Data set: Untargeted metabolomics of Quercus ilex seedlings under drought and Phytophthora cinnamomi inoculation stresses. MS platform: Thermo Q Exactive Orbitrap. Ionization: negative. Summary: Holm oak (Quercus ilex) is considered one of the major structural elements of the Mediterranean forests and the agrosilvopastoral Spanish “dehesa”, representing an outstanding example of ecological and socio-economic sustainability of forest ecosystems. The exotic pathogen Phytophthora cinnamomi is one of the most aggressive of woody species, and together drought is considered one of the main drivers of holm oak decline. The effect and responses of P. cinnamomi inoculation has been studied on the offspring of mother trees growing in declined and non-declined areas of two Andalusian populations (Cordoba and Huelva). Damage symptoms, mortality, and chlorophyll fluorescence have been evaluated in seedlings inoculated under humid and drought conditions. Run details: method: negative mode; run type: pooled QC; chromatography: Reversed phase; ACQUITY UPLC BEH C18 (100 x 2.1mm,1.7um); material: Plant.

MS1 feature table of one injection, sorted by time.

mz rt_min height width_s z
367.1521 6.84 1.0e6 4 -
569.2586 6.84 9.3e5 4 1
429.1527 6.84 8.8e5 4 -
641.2805 6.84 7.8e5 4 1
493.2075 6.84 7.7e5 5 -
465.1756 6.84 6.7e5 4 -
567.2647 6.84 6.2e5 6 1
561.1939 6.84 5.6e5 6 -
513.1598 6.84 5.5e5 3 -
405.2125 6.84 4.4e5 6 -
411.2512 6.84 4.2e5 5 -
499.1812 6.86 3.2e6 6 1
489.2676 6.86 2.6e6 5 1
421.2801 6.86 2.4e6 6 1
214.1445 6.86 1.1e6 3 -
503.2124 6.86 8.1e5 5 1
547.2021 6.86 7.8e5 6 -
555.2439 6.86 7.1e5 7 1
181.0867 6.86 6.6e5 4 -
567.1692 6.86 6.6e5 6 -
483.2078 6.86 5.5e5 5 -
671.2915 6.86 5.3e5 3 -
493.1711 6.86 4.7e5 3 -
811.3168 6.86 4.4e5 7 -
419.1918 6.87 2.2e6 4 1
583.2174 6.87 1.1e6 3 1
459.1863 6.87 8.6e5 9 -
377.2901 6.87 8.4e5 4 -
645.2736 6.87 7.7e5 6 1
419.0976 6.87 6.6e5 3 -
435.2231 6.87 5.8e5 3 -
207.0659 6.87 5.5e5 5 -
581.2232 6.87 5.4e5 3 -
539.1757 6.87 5.1e5 6 -
577.2856 6.89 2.8e6 9 1
443.2279 6.89 2.5e6 4 1
495.1637 6.89 2.2e6 10 -
511.2152 6.89 1.8e6 4 1
413.1447 6.89 1.7e6 3 -
553.2283 6.89 1.5e6 5 1
